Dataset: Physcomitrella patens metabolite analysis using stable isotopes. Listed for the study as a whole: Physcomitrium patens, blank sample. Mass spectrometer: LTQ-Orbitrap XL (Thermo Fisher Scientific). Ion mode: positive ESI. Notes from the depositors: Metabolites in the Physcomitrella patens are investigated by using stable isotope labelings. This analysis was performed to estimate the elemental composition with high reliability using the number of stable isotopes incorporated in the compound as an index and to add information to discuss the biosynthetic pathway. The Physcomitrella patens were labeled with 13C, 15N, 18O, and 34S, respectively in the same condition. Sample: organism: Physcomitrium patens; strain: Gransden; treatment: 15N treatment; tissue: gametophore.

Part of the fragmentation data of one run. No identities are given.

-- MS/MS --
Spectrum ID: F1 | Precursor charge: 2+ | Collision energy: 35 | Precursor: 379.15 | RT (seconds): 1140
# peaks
(372.20, 100)
(371.54, 59)
(366.95, 9)
(357.92, 4)
(320.34, 6)
(319.64, 4)
(311.02, 6)

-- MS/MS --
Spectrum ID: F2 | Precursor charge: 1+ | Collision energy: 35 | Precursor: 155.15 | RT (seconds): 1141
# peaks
(113.93, 7)
(74.06, 4)
(73.08, 100)

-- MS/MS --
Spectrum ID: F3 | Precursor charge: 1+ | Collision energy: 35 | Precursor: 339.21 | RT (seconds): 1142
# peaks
(323.18, 12)
(321.30, 6)
(309.23, 3)
(293.30, 8)
(280.24, 22)
(279.19, 19)
(252.35, 4)
(251.10, 100)
(233.10, 19)
(210.29, 10)
(209.15, 44)
(183.09, 87)
(182.36, 8)
(181.27, 5)
(173.20, 4)
(165.11, 33)
(163.13, 44)
(147.14, 3)
(137.10, 82)
(136.44, 10)
(127.10, 8)
(119.06, 7)

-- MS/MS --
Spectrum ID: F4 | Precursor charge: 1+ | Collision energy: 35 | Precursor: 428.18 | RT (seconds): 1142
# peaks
(410.38, 3)
(392.97, 100)
(375.00, 9)
(357.13, 3)

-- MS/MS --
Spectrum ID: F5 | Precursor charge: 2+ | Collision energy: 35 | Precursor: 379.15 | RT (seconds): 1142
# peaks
(370.74, 10)
(370.05, 100)
(365.10, 12)
(356.12, 4)
(318.13, 8)
(309.17, 4)

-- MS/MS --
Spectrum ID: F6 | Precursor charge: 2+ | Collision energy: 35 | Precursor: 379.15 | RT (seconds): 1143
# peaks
(372.71, 9)
(371.98, 100)
(367.27, 16)
(366.57, 7)
(358.08, 5)
(320.07, 8)
(311.09, 6)

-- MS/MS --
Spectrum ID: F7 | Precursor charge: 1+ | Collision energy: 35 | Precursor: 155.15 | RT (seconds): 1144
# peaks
(155.19, 3)
(114.01, 7)
(74.07, 4)
(73.08, 100)

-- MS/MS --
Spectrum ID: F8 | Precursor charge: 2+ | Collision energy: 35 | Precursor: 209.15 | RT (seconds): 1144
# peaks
(345.30, 5)
(243.21, 9)
(228.23, 5)
(227.20, 72)
(226.24, 16)
(192.97, 5)
(175.27, 7)
(132.10, 7)
(131.11, 100)
(130.20, 10)
(129.13, 12)
(128.13, 3)

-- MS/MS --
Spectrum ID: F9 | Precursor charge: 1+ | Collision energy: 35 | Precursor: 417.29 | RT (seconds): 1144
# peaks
(357.29, 100)
(356.54, 23)
(329.35, 9)
(287.31, 4)

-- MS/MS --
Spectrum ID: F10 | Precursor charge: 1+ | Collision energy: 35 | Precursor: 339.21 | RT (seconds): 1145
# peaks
(323.15, 25)
(321.14, 17)
(297.16, 7)
(295.22, 5)
(293.27, 11)
(280.91, 4)
(280.25, 35)
(279.26, 19)
(275.14, 6)
(252.25, 7)
(251.26, 92)
(250.63, 13)
(233.25, 22)
(210.24, 20)
(209.08, 51)
(183.14, 97)
(181.15, 6)
(173.14, 5)
(165.15, 31)
(163.11, 47)
(147.10, 5)
(137.21, 100)
(136.57, 10)
(127.09, 4)
(119.11, 6)
(107.13, 3)

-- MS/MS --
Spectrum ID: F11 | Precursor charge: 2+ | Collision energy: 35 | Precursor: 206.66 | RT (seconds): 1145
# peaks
(341.23, 7)
(240.18, 9)
(225.15, 14)
(224.25, 74)
(191.09, 4)
(189.14, 3)
(188.17, 3)
(173.17, 8)
(131.09, 8)
(130.09, 100)
(126.15, 13)

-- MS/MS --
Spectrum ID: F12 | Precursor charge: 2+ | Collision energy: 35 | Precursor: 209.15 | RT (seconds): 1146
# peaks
(345.32, 6)
(243.29, 8)
(228.32, 7)
(227.22, 71)
(226.18, 17)
(193.07, 10)
(191.07, 4)
(175.31, 7)
(132.12, 8)
(131.07, 100)
(130.11, 7)
(129.15, 12)
(128.20, 3)

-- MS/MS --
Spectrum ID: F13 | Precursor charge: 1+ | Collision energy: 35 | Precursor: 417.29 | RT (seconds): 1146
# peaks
(357.25, 100)
(329.30, 7)
(287.18, 5)

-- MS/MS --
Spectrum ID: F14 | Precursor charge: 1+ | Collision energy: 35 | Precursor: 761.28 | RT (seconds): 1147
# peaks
(743.25, 84)
(742.29, 37)
(725.30, 10)
(724.43, 4)
(715.30, 8)
(639.16, 100)
(638.10, 34)
(621.18, 32)
(620.14, 9)
(611.17, 9)
(595.15, 5)
(593.27, 8)
(577.21, 3)
(483.24, 8)
(475.21, 9)

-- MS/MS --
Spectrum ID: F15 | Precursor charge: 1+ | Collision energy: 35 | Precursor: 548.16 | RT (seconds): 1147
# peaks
(530.79, 100)
(530.17, 29)
(513.36, 7)
(512.70, 21)
(395.12, 15)
(394.47, 4)

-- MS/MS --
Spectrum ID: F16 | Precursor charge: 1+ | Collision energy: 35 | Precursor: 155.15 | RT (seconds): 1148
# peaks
(155.13, 3)
(139.15, 10)
(138.15, 6)
(137.06, 4)
(114.06, 40)
(113.01, 4)
(111.00, 4)
(97.06, 4)
(74.05, 4)
(73.06, 100)

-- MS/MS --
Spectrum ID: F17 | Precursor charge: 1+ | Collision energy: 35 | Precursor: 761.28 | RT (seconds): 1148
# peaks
(743.27, 95)
(742.37, 53)
(733.15, 3)
(725.29, 13)
(724.32, 6)
(715.29, 6)
(714.31, 3)
(640.17, 3)
(639.19, 100)
(638.39, 41)
(637.65, 10)
(621.25, 32)
(620.52, 10)
(611.20, 9)
(610.41, 3)
(595.19, 6)
(593.24, 7)
(592.56, 3)
(523.22, 4)
(501.19, 3)
(483.23, 7)
(475.26, 6)
(457.16, 3)

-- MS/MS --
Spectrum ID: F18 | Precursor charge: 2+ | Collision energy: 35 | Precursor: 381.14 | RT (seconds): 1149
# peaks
(523.19, 4)
(372.22, 100)
(371.52, 59)
(367.20, 25)
(366.54, 14)
(357.99, 11)
(320.08, 29)
(311.08, 13)
(221.13, 4)

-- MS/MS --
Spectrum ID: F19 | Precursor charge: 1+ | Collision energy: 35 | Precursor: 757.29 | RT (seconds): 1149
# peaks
(739.28, 82)
(738.43, 33)
(721.33, 11)
(720.41, 3)
(711.43, 5)
(636.26, 7)
(635.11, 100)
(618.17, 4)
(617.18, 32)
(607.18, 10)
(592.21, 5)
(589.19, 6)
(480.19, 7)
(472.18, 7)

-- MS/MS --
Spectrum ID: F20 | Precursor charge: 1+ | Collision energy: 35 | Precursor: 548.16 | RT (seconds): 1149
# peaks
(530.71, 100)
(513.03, 18)
(395.05, 11)

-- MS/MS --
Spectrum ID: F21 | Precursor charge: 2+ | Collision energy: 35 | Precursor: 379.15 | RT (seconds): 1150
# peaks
(520.18, 4)
(371.77, 3)
(370.89, 41)
(370.06, 100)
(365.93, 11)
(365.08, 21)
(356.99, 4)
(356.06, 7)
(319.24, 11)
(318.31, 28)
(317.24, 11)
(309.39, 15)
(220.18, 4)

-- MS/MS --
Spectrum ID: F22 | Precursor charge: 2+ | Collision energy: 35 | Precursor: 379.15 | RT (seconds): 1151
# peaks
(523.24, 3)
(372.20, 100)
(371.52, 67)
(367.31, 24)
(366.68, 29)
(362.90, 3)
(358.20, 12)
(357.50, 5)
(348.95, 3)
(320.39, 16)
(319.73, 17)
(311.29, 13)
(310.57, 5)
(306.04, 3)
(221.24, 3)

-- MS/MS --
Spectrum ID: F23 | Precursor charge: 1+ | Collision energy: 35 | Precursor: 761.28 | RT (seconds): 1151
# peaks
(743.22, 95)
(742.22, 40)
(725.30, 15)
(724.23, 3)
(715.30, 6)
(640.06, 3)
(639.14, 100)
(638.14, 36)
(621.23, 29)
(620.42, 8)
(611.17, 10)
(610.16, 3)
(595.29, 6)
(593.22, 9)
(501.27, 3)
(483.23, 7)
(475.25, 7)
(457.25, 3)

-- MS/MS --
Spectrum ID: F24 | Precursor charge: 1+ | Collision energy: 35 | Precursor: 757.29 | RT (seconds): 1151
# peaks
(739.26, 70)
(738.46, 35)
(721.33, 9)
(720.49, 5)
(711.28, 6)
(636.13, 8)
(635.17, 100)
(618.14, 3)
(617.23, 30)
(607.21, 10)
(592.23, 4)
(589.28, 7)
(498.22, 4)
(480.23, 6)
(472.27, 6)

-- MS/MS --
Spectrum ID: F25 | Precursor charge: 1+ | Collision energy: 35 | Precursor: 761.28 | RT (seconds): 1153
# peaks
(743.21, 77)
(742.24, 32)
(725.37, 11)
(724.42, 6)
(715.28, 7)
(714.37, 4)
(640.25, 3)
(639.14, 100)
(638.16, 31)
(621.25, 28)
(620.35, 10)
(611.13, 9)
(595.16, 7)
(593.25, 8)
(483.22, 7)
(475.33, 7)

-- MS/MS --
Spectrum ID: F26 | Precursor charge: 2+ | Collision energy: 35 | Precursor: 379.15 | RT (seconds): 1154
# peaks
(520.24, 4)
(370.72, 6)
(370.06, 100)
(365.81, 4)
(365.12, 58)
(356.12, 15)
(319.20, 55)
(318.17, 37)
(309.19, 11)
(304.33, 6)
(223.19, 5)
(220.14, 3)
(205.14, 4)
(177.23, 7)
(159.11, 4)

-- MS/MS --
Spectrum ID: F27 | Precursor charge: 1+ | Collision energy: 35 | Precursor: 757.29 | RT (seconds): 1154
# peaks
(739.26, 59)
(738.48, 30)
(721.23, 12)
(711.33, 6)
(636.19, 8)
(635.12, 100)
(617.24, 32)
(607.24, 11)
(592.28, 4)
(589.25, 7)
(498.16, 3)
(480.19, 6)
(472.18, 6)
(454.22, 4)

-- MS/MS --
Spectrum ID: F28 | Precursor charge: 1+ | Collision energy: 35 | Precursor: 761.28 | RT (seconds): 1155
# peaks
(743.25, 64)
(742.43, 48)
(725.25, 15)
(724.32, 6)
(715.26, 7)
(714.25, 3)
(639.17, 100)
(638.17, 33)
(621.27, 29)
(620.45, 17)
(611.17, 9)
(610.02, 4)
(595.30, 5)
(594.41, 4)
(593.27, 9)
(501.30, 4)
(483.21, 7)
(475.23, 9)
(457.29, 4)

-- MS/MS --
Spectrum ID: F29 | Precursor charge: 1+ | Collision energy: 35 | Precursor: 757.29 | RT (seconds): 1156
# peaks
(739.27, 63)
(738.33, 22)
(729.18, 3)
(721.33, 13)
(711.27, 7)
(636.15, 9)
(635.14, 100)
(617.22, 32)
(607.15, 10)
(592.14, 6)
(589.20, 7)
(498.17, 3)
(480.16, 7)
(472.24, 7)
(454.23, 4)

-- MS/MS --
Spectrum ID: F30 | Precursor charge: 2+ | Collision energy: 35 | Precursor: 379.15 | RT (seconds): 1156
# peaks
(635.15, 4)
(592.18, 5)
(520.19, 4)
(370.76, 11)
(370.09, 87)
(365.77, 9)
(365.13, 100)
(361.23, 5)
(356.39, 17)
(355.66, 4)
(342.22, 4)
(334.16, 4)
(319.21, 64)
(318.21, 36)
(309.31, 14)
(304.34, 8)
(295.34, 5)
(223.07, 7)
(220.24, 4)
(205.23, 5)
(177.22, 8)
(159.12, 5)

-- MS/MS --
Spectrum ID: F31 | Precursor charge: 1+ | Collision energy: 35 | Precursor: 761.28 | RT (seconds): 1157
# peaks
(744.18, 27)
(743.31, 80)
(742.37, 47)
(741.20, 26)
(726.22, 4)
(725.27, 11)
(724.51, 8)
(715.26, 9)
(640.16, 33)
(639.25, 100)
(638.29, 50)
(637.24, 17)
(636.36, 6)
(635.15, 4)
(622.18, 12)
(621.26, 29)
(620.46, 17)
(619.40, 4)
(612.21, 5)
(611.22, 9)
(610.34, 5)
(595.19, 7)
(594.25, 9)
(593.30, 8)
(501.22, 4)
(483.20, 9)
(475.20, 9)
(457.21, 4)

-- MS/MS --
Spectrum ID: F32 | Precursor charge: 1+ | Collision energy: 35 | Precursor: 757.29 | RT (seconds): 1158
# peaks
(739.25, 63)
(738.25, 16)
(729.18, 3)
(721.39, 11)
(720.40, 4)
(711.40, 6)
(636.21, 8)
(635.16, 100)
(618.35, 3)
(617.24, 30)
(607.31, 11)
(592.24, 7)
(589.24, 8)
(498.20, 4)
(480.23, 8)
(472.25, 8)
(454.25, 3)

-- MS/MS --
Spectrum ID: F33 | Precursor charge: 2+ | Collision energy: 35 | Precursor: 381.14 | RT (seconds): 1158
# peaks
(595.25, 4)
(372.32, 42)
(371.52, 24)
(367.71, 13)
(366.96, 100)
(363.17, 7)
(358.30, 17)
(357.55, 9)
(343.99, 4)
(336.35, 3)
(320.22, 17)
(319.55, 7)
(310.95, 8)
(306.28, 5)

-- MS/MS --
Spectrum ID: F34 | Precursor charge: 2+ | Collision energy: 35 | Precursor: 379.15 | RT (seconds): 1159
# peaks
(635.16, 3)
(592.13, 6)
(370.74, 9)
(370.01, 54)
(365.77, 12)
(365.11, 100)
(360.99, 4)
(356.07, 17)
(342.23, 4)
(334.00, 6)
(319.15, 27)
(318.20, 30)
(309.31, 12)
(304.18, 9)
(295.16, 3)
(177.15, 3)

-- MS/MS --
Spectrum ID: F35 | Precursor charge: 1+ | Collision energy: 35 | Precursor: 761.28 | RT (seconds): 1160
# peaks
(744.38, 23)
(743.21, 80)
(742.25, 33)
(741.24, 21)
(726.29, 4)
(725.29, 12)
(724.30, 6)
(716.36, 4)
(715.37, 7)
(714.60, 4)
(640.15, 31)
(639.23, 100)
(638.36, 51)
(637.18, 18)
(635.25, 6)
(622.24, 14)
(621.26, 32)
(620.39, 13)
(619.24, 4)
(611.28, 9)
(610.37, 7)
(595.16, 8)
(594.28, 9)
(593.21, 9)
(483.24, 6)
(475.21, 7)
(474.32, 4)
(457.32, 5)

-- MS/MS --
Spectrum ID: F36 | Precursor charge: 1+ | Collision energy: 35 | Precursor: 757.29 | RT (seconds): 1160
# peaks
(739.23, 59)
(738.23, 17)
(729.35, 3)
(721.31, 9)
(720.40, 3)
(711.20, 8)
(636.11, 10)
(635.13, 100)
(617.18, 35)
(607.18, 12)
(592.27, 7)
(591.34, 4)
(589.29, 8)
(498.10, 4)
(480.24, 6)
(472.20, 7)
(454.26, 4)

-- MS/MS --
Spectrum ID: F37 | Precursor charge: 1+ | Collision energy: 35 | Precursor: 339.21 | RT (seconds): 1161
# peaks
(324.00, 11)
(323.06, 42)
(321.13, 37)
(295.04, 5)
(293.18, 36)
(280.24, 60)
(279.23, 12)
(277.24, 4)
(275.39, 3)
(252.22, 8)
(251.17, 97)
(235.24, 6)
(233.18, 49)
(232.30, 4)
(210.16, 32)
(209.13, 7)
(191.16, 20)
(183.10, 62)
(176.79, 4)
(173.15, 5)
(165.10, 44)
(163.21, 12)
(147.08, 9)
(137.10, 100)
(135.94, 4)
(135.14, 6)
(123.12, 3)
(119.07, 8)

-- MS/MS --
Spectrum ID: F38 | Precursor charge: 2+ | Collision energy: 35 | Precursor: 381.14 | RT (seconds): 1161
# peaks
(595.28, 5)
(372.83, 4)
(372.02, 38)
(371.40, 5)
(367.72, 11)
(367.03, 100)
(363.17, 6)
(358.38, 16)
(357.74, 9)
(344.15, 4)
(336.03, 6)
(320.36, 19)
(319.58, 9)
(311.05, 12)
(305.97, 7)
(297.03, 4)

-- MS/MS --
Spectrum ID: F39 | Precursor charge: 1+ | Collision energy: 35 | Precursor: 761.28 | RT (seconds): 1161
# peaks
(744.24, 36)
(743.20, 59)
(733.19, 4)
(726.25, 6)
(725.24, 10)
(716.34, 3)
(715.28, 7)
(640.13, 53)
(639.24, 100)
(638.55, 16)
(622.23, 16)
(621.19, 31)
(612.28, 6)
(611.20, 11)
(596.26, 4)
(595.26, 6)
(594.37, 7)
(593.28, 7)
(501.03, 5)
(483.20, 5)
(475.43, 6)

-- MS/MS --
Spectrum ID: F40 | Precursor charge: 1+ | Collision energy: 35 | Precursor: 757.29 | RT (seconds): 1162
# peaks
(740.30, 19)
(739.31, 50)
(738.40, 21)
(737.32, 3)
(729.27, 3)
(722.31, 3)
(721.25, 8)
(720.23, 3)
(712.20, 3)
(711.25, 6)
(636.18, 33)
(635.13, 100)
(618.25, 10)
(617.22, 30)
(608.20, 5)
(607.20, 11)
(592.21, 7)
(591.31, 4)
(589.19, 7)
(498.17, 3)
(480.22, 6)
(472.15, 9)
(454.29, 4)

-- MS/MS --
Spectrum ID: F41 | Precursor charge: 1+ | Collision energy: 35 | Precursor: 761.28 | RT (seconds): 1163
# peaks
(743.26, 49)
(742.44, 39)
(733.29, 4)
(732.12, 3)
(725.32, 10)
(724.34, 3)
(715.26, 7)
(714.30, 4)
(639.14, 100)
(638.15, 35)
(621.29, 31)
(620.45, 13)
(611.27, 11)
(610.47, 4)
(595.21, 8)
(594.20, 5)
(593.23, 11)
(501.10, 3)
(483.27, 6)
(475.32, 10)
(457.41, 4)

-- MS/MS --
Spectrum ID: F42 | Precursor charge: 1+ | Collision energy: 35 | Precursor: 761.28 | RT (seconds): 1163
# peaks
(744.30, 34)
(743.19, 51)
(733.22, 5)
(726.36, 5)
(725.33, 10)
(716.22, 3)
(715.22, 6)
(640.15, 54)
(639.10, 100)
(622.18, 16)
(621.23, 30)
(620.62, 4)
(612.27, 6)
(611.12, 11)
(596.19, 4)
(595.26, 6)
(594.38, 4)
(593.40, 7)
(501.26, 4)
(483.14, 5)
(476.26, 3)
(475.26, 7)
(457.30, 4)

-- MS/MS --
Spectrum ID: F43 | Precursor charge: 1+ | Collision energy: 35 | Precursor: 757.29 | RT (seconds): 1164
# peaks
(740.34, 41)
(739.19, 58)
(730.47, 4)
(729.12, 5)
(722.39, 7)
(721.23, 6)
(712.35, 6)
(711.23, 7)
(637.25, 6)
(636.17, 62)
(635.16, 100)
(618.19, 19)
(617.21, 25)
(608.35, 9)
(607.28, 10)
(593.20, 5)
(592.09, 11)
(590.31, 7)
(589.23, 8)
(498.10, 3)
(480.12, 6)
(473.27, 4)
(472.25, 8)
(454.38, 3)

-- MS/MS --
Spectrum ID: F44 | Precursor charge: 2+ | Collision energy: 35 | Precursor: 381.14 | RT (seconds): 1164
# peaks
(595.20, 4)
(372.77, 7)
(371.97, 53)
(367.65, 18)
(367.04, 100)
(363.03, 9)
(358.78, 4)
(358.00, 24)
(344.18, 5)
(338.15, 4)
(336.21, 3)
(335.39, 4)
(320.42, 15)
(319.59, 8)
(311.20, 11)
(306.13, 9)
(297.07, 4)

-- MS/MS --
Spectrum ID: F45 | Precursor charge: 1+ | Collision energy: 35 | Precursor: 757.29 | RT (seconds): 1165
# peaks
(740.23, 18)
(739.31, 42)
(738.49, 16)
(737.72, 7)
(729.26, 7)
(722.27, 3)
(721.29, 7)
(711.28, 7)
(637.31, 3)
(636.21, 33)
(635.15, 100)
(618.23, 10)
(617.24, 33)
(608.23, 4)
(607.20, 12)
(592.14, 8)
(590.26, 5)
(589.18, 8)
(498.29, 4)
(480.26, 5)
(472.29, 8)
(471.64, 3)
(454.28, 3)

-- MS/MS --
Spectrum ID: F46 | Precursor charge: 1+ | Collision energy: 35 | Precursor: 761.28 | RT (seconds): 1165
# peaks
(743.34, 70)
(742.23, 22)
(733.32, 6)
(725.30, 11)
(724.17, 4)
(715.37, 9)
(639.17, 100)
(638.41, 48)
(637.61, 6)
(621.19, 37)
(620.25, 11)
(611.27, 13)
(610.41, 5)
(595.39, 5)
(594.66, 6)
(593.28, 9)
(592.61, 3)
(523.12, 3)
(501.15, 5)
(483.32, 5)
(475.21, 9)
(457.33, 5)

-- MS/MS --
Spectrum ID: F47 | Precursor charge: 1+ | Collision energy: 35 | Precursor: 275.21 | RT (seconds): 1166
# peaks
(257.03, 7)
(229.21, 50)
(215.22, 4)
(187.22, 100)
(169.29, 35)
(168.68, 7)
(133.21, 22)
(131.09, 38)
(113.17, 9)
(87.15, 28)

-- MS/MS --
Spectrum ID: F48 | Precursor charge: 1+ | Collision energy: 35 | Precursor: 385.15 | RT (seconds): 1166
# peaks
(376.09, 4)
(367.09, 6)
(341.21, 100)
(340.52, 12)
(281.18, 5)

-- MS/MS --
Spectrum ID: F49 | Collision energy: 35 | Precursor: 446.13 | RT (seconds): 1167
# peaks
(437.00, 16)
(431.98, 8)
(428.50, 35)
(427.43, 5)
(410.79, 100)
(410.02, 12)

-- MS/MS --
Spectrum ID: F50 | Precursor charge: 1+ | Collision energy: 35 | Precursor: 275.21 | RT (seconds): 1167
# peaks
(257.07, 10)
(235.07, 4)
(234.24, 3)
(230.34, 4)
(229.19, 34)
(228.28, 7)
(196.04, 4)
(188.22, 11)
(187.12, 100)
(186.38, 16)
(169.11, 39)
(168.25, 4)
(133.04, 20)
(132.07, 5)
(131.10, 45)
(130.15, 4)
(113.08, 8)
(87.08, 29)
(86.30, 4)

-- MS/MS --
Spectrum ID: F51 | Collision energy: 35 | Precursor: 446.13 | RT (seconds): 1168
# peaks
(437.02, 17)
(432.41, 4)
(431.74, 4)
(429.09, 10)
(428.45, 32)
(427.66, 4)
(410.95, 100)
(410.14, 22)
(381.30, 5)
